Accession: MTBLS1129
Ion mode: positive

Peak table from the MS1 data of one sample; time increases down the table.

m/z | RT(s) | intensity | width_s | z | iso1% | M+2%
141.001 | 3 | 8.8e3 | 2 | - | - | -
279.096 | 4 | 6.9e3 | 2 | - | - | -
220.166 | 5 | 4.6e3 | 3 | - | - | -
257.975 | 7 | 6.3e3 | 3 | - | - | -
232.930 | 7 | 6.0e3 | 3 | - | - | -
237.074 | 12 | 4.2e3 | 3 | - | - | -
218.974 | 12 | 4.2e3 | 4 | - | - | -
232.927 | 13 | 5.6e3 | 6 | - | - | -
220.166 | 13 | 4.5e3 | 8 | - | - | -
272.936 | 13 | 5.4e3 | 9 | - | - | -
279.096 | 13 | 6.3e3 | 4 | - | - | -
218.977 | 15 | 4.3e3 | 3 | - | - | -
220.023 | 16 | 6.3e3 | 3 | - | - | -
295.121 | 16 | 1.3e4 | 2 | 1 | 12 | 64
305.148 | 16 | 8.3e3 | 2 | - | - | -
185.023 | 17 | 5.6e3 | 2 | - | - | -
265.146 | 17 | 1.4e4 | 2 | - | - | -
267.146 | 17 | 6.3e3 | 1 | - | - | -
232.930 | 17 | 5.5e3 | 2 | - | - | -
112.111 | 17 | 2.3e4 | 3 | 1 | 8 | -
146.164 | 17 | 1.8e4 | 2 | 1 | 9 | -
215.224 | 18 | 1.1e4 | 2 | - | - | -
168.567 | 18 | 5.6e3 | 3 | - | - | -
187.056 | 18 | 2.4e4 | 2 | 1 | 16 | 14
257.979 | 18 | 1.9e4 | 2 | - | - | -
239.966 | 18 | 1.3e4 | 3 | - | - | -
126.997 | 18 | 8.6e3 | 2 | - | - | -
168.024 | 18 | 6.8e3 | 2 | - | - | -
145.007 | 18 | 6.6e3 | 2 | - | - | -
274.968 | 18 | 6.5e3 | 10 | - | - | -
199.611 | 18 | 3.1e4 | 2 | - | - | -
112.005 | 18 | 2.9e4 | 2 | - | - | -
260.010 | 18 | 2.9e4 | 1 | - | - | -
111.009 | 18 | 2.7e4 | 2 | - | - | -
151.035 | 18 | 2.5e4 | 2 | 1 | 18 | 16
82.012 | 18 | 2.4e4 | 2 | - | - | -
95.058 | 18 | 1.9e4 | 2 | - | - | -
169.045 | 18 | 1.7e4 | 1 | - | - | -
171.100 | 18 | 1.6e4 | 2 | 2 | 17 | -
198.940 | 18 | 1.4e4 | 2 | - | - | -
225.988 | 18 | 1.3e4 | 1 | - | - | -
146.028 | 18 | 1.3e4 | 2 | - | - | -
126.100 | 18 | 9.7e3 | 2 | - | - | -
178.119 | 18 | 8.3e3 | 2 | - | - | -
244.165 | 18 | 7.6e3 | 2 | - | - | -
323.093 | 18 | 7.5e3 | 2 | - | - | -
124.040 | 18 | 7.4e3 | 2 | - | - | -
206.620 | 18 | 6.8e3 | 2 | - | - | -
125.038 | 18 | 6.7e3 | 2 | - | - | -
341.102 | 18 | 6.6e3 | 1 | - | - | -
73.530 | 18 | 5.5e3 | 2 | - | - | -
159.561 | 18 | 5.4e3 | 2 | - | - | -
182.092 | 18 | 4.9e3 | 1 | - | - | -
239.032 | 18 | 4.4e3 | 1 | - | - | -
204.134 | 19 | 2.9e4 | 1 | - | - | -
234.144 | 19 | 1.3e4 | 2 | - | - | -
109.075 | 19 | 1.2e4 | 2 | - | - | -
398.215 | 19 | 6.8e3 | 2 | - | - | -
342.101 | 19 | 5.3e3 | 1 | - | - | -
84.080 | 19 | 3.4e4 | 1 | - | - | -
215.089 | 19 | 2.4e4 | 1 | - | - | -
299.042 | 19 | 1.1e4 | 1 | - | - | -
262.140 | 19 | 5.3e3 | 2 | - | - | -
404.997 | 19 | 3.0e4 | 1 | - | - | -
389.022 | 19 | 2.9e4 | 1 | - | - | -
427.154 | 19 | 2.7e4 | 1 | - | - | -
169.094 | 19 | 2.1e4 | 1 | - | - | -
420.972 | 19 | 1.5e4 | 1 | - | - | -
505.098 | 19 | 1.4e4 | 1 | - | - | -
321.034 | 19 | 1.2e4 | 1 | - | - | -
337.011 | 19 | 8.1e3 | 2 | - | - | -
304.896 | 20 | 3.0e4 | 1 | - | - | -
158.962 | 20 | 2.9e4 | 2 | - | - | -
494.979 | 20 | 2.9e4 | 1 | - | - | -
320.871 | 20 | 2.5e4 | 1 | - | - | -
630.957 | 20 | 1.4e4 | 1 | - | - | -
459.105 | 20 | 1.4e4 | 1 | - | - | -
209.049 | 20 | 1.2e4 | 1 | - | - | -
440.872 | 20 | 1.2e4 | 1 | - | - | -
291.014 | 20 | 1.2e4 | 1 | - | - | -
646.930 | 20 | 1.1e4 | 1 | - | - | -
361.002 | 20 | 1.1e4 | 2 | - | - | -
614.982 | 20 | 1.0e4 | 1 | - | - | -
411.016 | 20 | 9.9e3 | 1 | - | - | -
426.988 | 20 | 9.6e3 | 1 | - | - | -
663.071 | 20 | 9.6e3 | 1 | - | - | -
424.897 | 20 | 9.2e3 | 1 | - | - | -
456.848 | 20 | 8.5e3 | 1 | - | - | -
375.139 | 20 | 7.3e3 | 1 | - | - | -
564.967 | 20 | 7.2e3 | 1 | - | - | -
178.058 | 20 | 6.9e3 | 2 | - | - | -
598.841 | 20 | 3.4e4 | 2 | - | - | -
226.952 | 20 | 3.4e4 | 2 | - | - | -
578.942 | 20 | 3.2e4 | 1 | - | - | -
750.797 | 20 | 2.3e4 | 1 | - | - | -
374.977 | 20 | 2.3e4 | 1 | - | - | -
326.889 | 20 | 2.2e4 | 1 | - | - | -
666.830 | 20 | 2.1e4 | 1 | - | - | -
426.826 | 20 | 2.1e4 | 1 | - | - | -
342.862 | 20 | 2.1e4 | 1 | - | - | -
200.041 | 20 | 2.1e4 | 2 | - | - | -
260.899 | 20 | 2.0e4 | 1 | - | - | -
480.841 | 20 | 1.9e4 | 1 | - | - | -
514.881 | 20 | 1.9e4 | 1 | - | - | -
766.764 | 20 | 1.8e4 | 1 | - | - | -
106.948 | 20 | 1.8e4 | 1 | - | - | -
698.777 | 20 | 1.8e4 | 1 | - | - | -
818.779 | 20 | 1.5e4 | 1 | - | - | -
371.033 | 20 | 1.5e4 | 1 | - | - | -
124.922 | 20 | 1.5e4 | 1 | - | - | -
582.868 | 20 | 1.5e4 | 1 | - | - | -
834.756 | 20 | 1.4e4 | 1 | - | - | -
496.813 | 20 | 1.3e4 | 1 | - | - | -
430.918 | 20 | 1.3e4 | 1 | - | - | -
464.865 | 20 | 1.2e4 | 1 | - | - | -
594.914 | 20 | 1.1e4 | 1 | - | - | -
412.850 | 20 | 1.1e4 | 1 | - | - | -
362.929 | 20 | 1.1e4 | 1 | - | - | -
396.878 | 20 | 1.1e4 | 1 | - | - | -
802.809 | 20 | 1.0e4 | 1 | - | - | -
310.915 | 20 | 8.9e3 | 1 | - | - | -
714.918 | 20 | 8.1e3 | 1 | - | - | -
367.964 | 20 | 7.7e3 | 1 | - | - | -
351.993 | 20 | 7.3e3 | 1 | - | - | -
616.813 | 20 | 6.7e3 | 1 | - | - | -
355.058 | 20 | 6.0e3 | 2 | - | - | -
571.935 | 20 | 5.3e3 | 2 | - | - | -
532.855 | 20 | 5.1e3 | 1 | - | - | -
376.974 | 20 | 4.4e3 | 1 | - | - | -
662.905 | 20 | 4.3e3 | 2 | - | - | -
231.988 | 20 | 2.4e4 | 1 | - | - | -
197.100 | 20 | 1.1e4 | 2 | - | - | -
179.090 | 20 | 8.2e3 | 2 | - | - | -
196.877 | 21 | 2.0e4 | 2 | - | - | -
213.075 | 21 | 1.6e4 | 2 | - | - | -
212.849 | 21 | 9.8e3 | 1 | - | - | -
180.904 | 21 | 1.6e4 | 2 | - | - | -
164.929 | 21 | 1.0e4 | 1 | - | - | -
162.954 | 21 | 8.2e3 | 2 | - | - | -
217.937 | 21 | 5.9e3 | 1 | - | - | -
158.092 | 21 | 3.2e4 | 1 | - | - | -
110.070 | 21 | 2.5e4 | 1 | - | - | -
169.985 | 21 | 1.9e4 | 1 | - | - | -
348.964 | 21 | 1.5e4 | 1 | - | - | -
185.959 | 21 | 1.1e4 | 2 | - | - | -
332.988 | 21 | 1.1e4 | 2 | - | - | -
304.163 | 21 | 1.0e4 | 2 | - | - | -
321.928 | 21 | 9.2e3 | 1 | - | - | -
189.134 | 21 | 8.6e3 | 1 | - | - | -
169.058 | 21 | 8.5e3 | 1 | - | - | -
468.924 | 21 | 8.1e3 | 1 | - | - | -
405.201 | 21 | 7.7e3 | 2 | - | - | -
333.179 | 21 | 7.5e3 | 2 | - | - | -
137.070 | 21 | 7.4e3 | 1 | - | - | -
151.046 | 21 | 7.1e3 | 2 | - | - | -
311.007 | 21 | 6.4e3 | 1 | - | - | -
157.107 | 21 | 5.7e3 | 2 | - | - | -
291.131 | 22 | 3.2e4 | 1 | - | - | -
283.020 | 22 | 2.5e4 | 2 | - | - | -
241.032 | 22 | 1.1e4 | 2 | - | - | -
164.008 | 22 | 8.4e3 | 1 | - | - | -
326.014 | 22 | 8.2e3 | 2 | - | - | -
253.007 | 22 | 7.0e3 | 2 | - | - | -
320.977 | 22 | 7.0e3 | 2 | - | - | -
305.003 | 22 | 6.7e3 | 2 | - | - | -
186.078 | 22 | 6.4e3 | 2 | - | - | -
238.046 | 22 | 5.6e3 | 2 | - | - | -
341.989 | 22 | 5.1e3 | 2 | - | - | -
441.887 | 22 | 5.0e3 | 2 | - | - | -
159.076 | 22 | 2.2e4 | 2 | - | - | -
84.043 | 22 | 1.9e4 | 1 | - | - | -
126.021 | 22 | 1.0e4 | 1 | - | - | -
489.117 | 22 | 9.5e3 | 2 | - | - | -
298.997 | 22 | 8.4e3 | 2 | - | - | -
511.100 | 22 | 5.8e3 | 2 | - | - | -
192.024 | 22 | 5.6e3 | 2 | - | - | -
246.180 | 22 | 5.1e3 | 2 | - | - | -
324.050 | 22 | 7.6e3 | 1 | - | - | -
261.038 | 22 | 5.6e3 | 2 | - | - | -
112.999 | 22 | 5.5e3 | 2 | - | - | -
80.972 | 22 | 5.2e3 | 2 | - | - | -
414.974 | 22 | 4.5e3 | 5 | - | - | -
485.068 | 22 | 4.3e3 | 2 | - | - | -
214.090 | 22 | 2.7e4 | 2 | - | - | -
114.065 | 22 | 1.7e4 | 2 | - | - | -
129.063 | 22 | 9.2e3 | 2 | - | - | -
136.047 | 22 | 5.0e3 | 1 | - | - | -
332.096 | 23 | 2.0e4 | 2 | - | - | -
543.140 | 23 | 2.0e4 | 2 | 1 | 18 | 13
487.033 | 23 | 1.9e4 | 2 | - | - | -
471.064 | 23 | 1.5e4 | 2 | 1 | 14 | -
274.093 | 23 | 1.4e4 | 3 | - | - | -
292.108 | 23 | 9.5e3 | 2 | - | - | -
260.172 | 23 | 7.7e3 | 2 | - | - | -
509.019 | 23 | 6.2e3 | 1 | - | - | -
298.054 | 23 | 2.7e4 | 2 | - | - | -
308.091 | 23 | 9.6e3 | 3 | - | - | -
427.310 | 23 | 9.4e3 | 1 | - | - | -
177.007 | 23 | 6.1e3 | 5 | - | - | -
563.023 | 23 | 5.2e3 | 2 | - | - | -
352.063 | 23 | 4.8e3 | 2 | - | - | -
369.251 | 23 | 4.7e3 | 2 | - | - | -
689.220 | 23 | 2.5e4 | 2 | - | - | -
348.072 | 23 | 1.6e4 | 3 | - | - | -
360.226 | 23 | 1.5e4 | 2 | - | - | -
851.273 | 23 | 1.5e4 | 2 | 1 | 30 | -
228.978 | 23 | 1.5e4 | 3 | - | - | -
705.194 | 23 | 1.5e4 | 2 | 1 | 27 | -
345.215 | 23 | 1.3e4 | 2 | 1 | 21 | -
867.244 | 23 | 6.1e3 | 2 | - | - | -
546.303 | 23 | 5.9e3 | 2 | - | - | -
555.220 | 23 | 5.3e3 | 2 | - | - | -
329.194 | 23 | 5.0e3 | 2 | - | - | -
317.194 | 23 | 4.6e3 | 2 | - | - | -
112.050 | 24 | 3.3e4 | 2 | - | - | -
461.275 | 24 | 2.7e4 | 1 | 1 | 20 | -
125.070 | 24 | 2.4e4 | 2 | - | - | -
346.042 | 24 | 2.3e4 | 1 | - | - | -
324.057 | 24 | 1.5e4 | 2 | - | - | -
361.190 | 24 | 1.5e4 | 2 | - | - | -
603.305 | 24 | 1.2e4 | 1 | 1 | 31 | -
187.108 | 24 | 1.1e4 | 2 | - | - | -
542.372 | 24 | 1.0e4 | 1 | 1 | 31 | -
327.069 | 24 | 9.7e3 | 3 | - | - | -
302.155 | 24 | 8.5e3 | 2 | 2 | 34 | -
273.004 | 24 | 6.7e3 | 1 | - | - | -
263.088 | 24 | 6.0e3 | 2 | - | - | -
363.191 | 24 | 6.0e3 | 1 | - | - | -
386.241 | 24 | 5.9e3 | 2 | - | - | -
167.117 | 24 | 5.7e3 | 2 | - | - | -
330.059 | 24 | 5.4e3 | 2 | - | - | -
539.247 | 24 | 5.4e3 | 2 | - | - | -
383.999 | 24 | 5.4e3 | 1 | - | - | -
111.054 | 24 | 4.9e3 | 3 | - | - | -
319.140 | 24 | 4.8e3 | 1 | - | - | -
499.120 | 24 | 4.6e3 | 2 | - | - | -
188.128 | 24 | 9.3e3 | 2 | - | - | -
174.149 | 24 | 7.2e3 | 2 | - | - | -
375.220 | 24 | 5.7e3 | 3 | 1 | 24 | -
139.086 | 24 | 5.3e3 | 2 | - | - | -
228.081 | 24 | 5.2e3 | 2 | - | - | -
275.933 | 24 | 4.8e3 | 5 | - | - | -
186.111 | 24 | 4.5e3 | 3 | - | - | -
176.123 | 24 | 7.9e3 | 5 | - | - | -
173.091 | 24 | 4.7e3 | 2 | - | - | -
316.995 | 25 | 1.0e4 | 9 | - | - | -
193.930 | 25 | 7.6e3 | 10 | 1 | 11 | -
262.133 | 25 | 5.6e3 | 3 | - | - | -
296.066 | 25 | 4.6e3 | 3 | - | - | -
147.112 | 25 | 4.9e3 | 7 | - | - | -
279.096 | 26 | 6.3e3 | 4 | - | - | -
136.930 | 26 | 2.4e4 | 9 | - | - | -
161.979 | 26 | 8.0e3 | 9 | - | - | -
218.151 | 26 | 6.4e3 | 3 | - | - | -
130.525 | 26 | 5.3e3 | 8 | - | - | -
179.990 | 27 | 4.4e3 | 9 | - | - | -
195.968 | 28 | 1.7e4 | 9 | - | - | -
270.952 | 28 | 1.0e4 | 6 | - | - | -
218.983 | 28 | 1.3e4 | 7 | - | - | -
172.975 | 28 | 7.5e3 | 6 | - | - | -
353.040 | 28 | 5.1e3 | 6 | 1 | 13 | -
223.962 | 28 | 4.7e3 | 7 | - | - | -
306.996 | 28 | 4.5e3 | 3 | - | - | -
232.013 | 29 | 5.5e3 | 4 | - | - | -
123.039 | 29 | 4.6e3 | 6 | - | - | -
156.040 | 29 | 5.9e3 | 2 | 2 | 11 | -
167.011 | 30 | 4.6e3 | 8 | - | - | -
139.530 | 30 | 5.1e3 | 8 | - | - | -
128.949 | 31 | 1.4e4 | 8 | - | - | -
77.037 | 31 | 1.2e4 | 2 | - | - | -
151.034 | 31 | 9.0e3 | 4 | - | - | -
280.094 | 31 | 7.2e3 | 2 | - | - | -
300.044 | 31 | 6.1e3 | 2 | - | - | -
131.091 | 31 | 5.3e3 | 2 | - | - | -
345.212 | 31 | 5.2e3 | 2 | - | - | -
125.070 | 32 | 2.3e4 | 2 | - | - | -
202.038 | 32 | 1.0e4 | 2 | - | - | -
277.103 | 32 | 8.5e3 | 2 | - | - | -
159.968 | 32 | 5.2e3 | 5 | - | - | -
196.986 | 32 | 1.2e4 | 2 | - | - | -
434.118 | 32 | 7.6e3 | 2 | - | - | -
362.010 | 32 | 7.0e3 | 2 | - | - | -
259.134 | 33 | 2.2e4 | 2 | 2 | 24 | -
324.058 | 33 | 2.2e4 | 2 | - | - | -
361.181 | 33 | 1.5e4 | 2 | - | - | -
517.259 | 33 | 1.4e4 | 2 | 1 | 24 | -
327.066 | 33 | 1.3e4 | 2 | - | - | -
346.039 | 33 | 1.2e4 | 1 | - | - | -
186.111 | 33 | 1.1e4 | 1 | - | - | -
235.012 | 33 | 6.8e3 | 2 | - | - | -
174.148 | 33 | 6.2e3 | 2 | - | - | -
515.147 | 33 | 6.8e3 | 2 | 2 | 65 | -
596.173 | 33 | 5.0e3 | 2 | 2 | 56 | -
160.019 | 33 | 4.4e3 | 1 | - | - | -
247.057 | 33 | 4.3e3 | 2 | - | - | -
237.027 | 33 | 2.8e4 | 2 | - | - | -
110.009 | 33 | 2.7e4 | 8 | - | - | -
201.007 | 33 | 2.6e4 | 2 | - | - | -
152.002 | 33 | 2.5e4 | 2 | 1 | 6 | -
188.023 | 33 | 2.5e4 | 3 | - | - | -
226.961 | 33 | 2.4e4 | 3 | - | - | -
170.012 | 33 | 2.4e4 | 3 | - | - | -
110.974 | 33 | 2.2e4 | 2 | - | - | -
128.986 | 33 | 1.8e4 | 2 | - | - | -
136.023 | 33 | 1.6e4 | 2 | - | - | -
309.048 | 33 | 1.6e4 | 2 | 1 | 10 | -
119.017 | 33 | 1.3e4 | 2 | - | - | -
248.062 | 33 | 7.7e3 | 2 | - | - | -
244.968 | 33 | 4.6e3 | 2 | - | - | -
113.963 | 34 | 2.5e4 | 212 | 1 | 8 | -
297.013 | 34 | 1.7e4 | 1 | - | - | -
252.988 | 34 | 1.3e4 | 2 | - | - | -
173.011 | 34 | 7.5e3 | 2 | - | - | -
154.035 | 34 | 6.5e3 | 2 | - | - | -
343.020 | 34 | 5.4e3 | 2 | - | - | -
375.011 | 34 | 5.4e3 | 2 | - | - | -
183.006 | 34 | 4.8e3 | 2 | - | - | -
249.046 | 34 | 4.6e3 | 4 | - | - | -
206.032 | 34 | 4.6e3 | 2 | - | - | -
424.991 | 34 | 4.3e3 | 3 | - | - | -
346.997 | 34 | 1.5e4 | 3 | - | - | -
315.020 | 34 | 6.3e3 | 2 | - | - | -
441.108 | 34 | 5.6e3 | 2 | 1 | 16 | -
393.001 | 34 | 5.2e3 | 3 | - | - | -
302.969 | 34 | 7.5e3 | 3 | - | - | -
261.057 | 34 | 6.4e3 | 4 | - | - | -
158.504 | 34 | 5.3e3 | 3 | - | - | -
271.687 | 34 | 4.9e3 | 2 | 2 | 36 | -
96.043 | 34 | 7.7e3 | 2 | - | - | -
261.054 | 34 | 5.8e3 | 3 | - | - | -
135.027 | 35 | 5.0e3 | 2 | - | - | -
265.023 | 35 | 2.0e4 | 13 | - | - | -
324.045 | 35 | 1.1e4 | 2 | - | - | -
461.270 | 35 | 7.5e3 | 3 | 1 | 24 | -
231.138 | 35 | 6.2e3 | 2 | - | - | -
258.943 | 35 | 4.9e3 | 2 | - | - | -
110.034 | 36 | 2.6e4 | 2 | - | - | -
193.003 | 36 | 1.8e4 | 3 | - | - | -
272.967 | 36 | 1.7e4 | 3 | - | - | -
295.063 | 36 | 1.1e4 | 3 | - | - | -
311.031 | 36 | 9.1e3 | 2 | 1 | 15 | -
205.020 | 36 | 1.7e4 | 3 | - | - | -
357.035 | 36 | 1.5e4 | 2 | 1 | 21 | -
374.025 | 36 | 1.2e4 | 2 | - | - | -
409.000 | 36 | 1.1e4 | 2 | - | - | -
117.518 | 36 | 8.7e3 | 3 | - | - | -
108.513 | 36 | 7.2e3 | 3 | - | - | -
120.018 | 36 | 6.5e3 | 3 | - | - | -
247.138 | 36 | 5.3e3 | 2 | - | - | -
499.027 | 36 | 4.7e3 | 3 | - | - | -
347.024 | 38 | 7.3e3 | 5 | - | - | -
404.014 | 38 | 6.5e3 | 4 | - | - | -
229.152 | 38 | 9.4e3 | 4 | - | - | -
134.117 | 38 | 5.6e3 | 11 | - | - | -
110.008 | 39 | 2.0e4 | 3 | - | - | -
290.019 | 39 | 5.3e3 | 4 | - | - | -
276.987 | 39 | 4.7e3 | 3 | - | - | -
160.986 | 39 | 5.5e3 | 5 | - | - | -
203.050 | 40 | 4.4e3 | 4 | - | - | -
150.077 | 40 | 5.4e3 | 3 | - | - | -
282.119 | 40 | 1.6e4 | 4 | 1 | 13 | -
154.041 | 41 | 3.1e4 | 3 | - | - | -
250.022 | 41 | 7.8e3 | 2 | - | - | -
288.958 | 41 | 6.3e3 | 4 | - | - | -
334.114 | 41 | 4.3e3 | 5 | - | - | -
130.049 | 41 | 2.4e4 | 4 | - | - | -
110.034 | 41 | 2.3e4 | 1 | - | - | -
158.153 | 41 | 1.2e4 | 4 | - | - | -
172.013 | 41 | 6.6e3 | 3 | 2 | 15 | -
125.516 | 41 | 5.3e3 | 4 | - | - | -
167.996 | 41 | 4.7e3 | 4 | - | - | -
227.032 | 41 | 4.2e3 | 2 | - | - | -
232.013 | 41 | 1.1e4 | 3 | - | - | -
290.134 | 41 | 1.0e4 | 3 | - | - | -
255.003 | 41 | 7.7e3 | 6 | - | - | -
343.020 | 41 | 6.6e3 | 3 | - | - | -
320.030 | 41 | 6.1e3 | 3 | - | - | -
241.156 | 41 | 4.8e3 | 5 | 1 | 19 | -
223.032 | 41 | 4.5e3 | 4 | - | - | -
269.526 | 41 | 4.5e3 | 2 | 2 | 40 | -
296.027 | 41 | 4.3e3 | 5 | - | - | -
209.021 | 41 | 4.3e3 | 3 | - | - | -
273.038 | 42 | 6.2e3 | 3 | - | - | -
296.031 | 42 | 4.4e3 | 4 | - | - | -
248.149 | 42 | 2.5e4 | 6 | - | - | -
178.142 | 43 | 4.8e3 | 4 | - | - | -
227.066 | 44 | 5.6e3 | 3 | - | - | -
128.950 | 44 | 1.6e4 | 320 | - | - | -
316.052 | 45 | 5.0e3 | 15 | - | - | -
218.977 | 45 | 4.5e3 | 14 | - | - | -
255.945 | 45 | 4.4e3 | 3 | - | - | -
273.955 | 45 | 6.5e3 | 11 | - | - | -
203.035 | 46 | 5.3e3 | 5 | - | - | -
206.048 | 47 | 9.9e3 | 5 | - | - | -
118.122 | 48 | 5.3e3 | 14 | - | - | -
213.512 | 49 | 4.4e3 | 6 | - | - | -
346.018 | 49 | 9.9e3 | 6 | - | - | -
318.165 | 49 | 6.1e3 | 5 | - | - | -
380.995 | 49 | 7.4e3 | 6 | 1 | 13 | -
181.024 | 49 | 6.4e3 | 3 | - | - | -
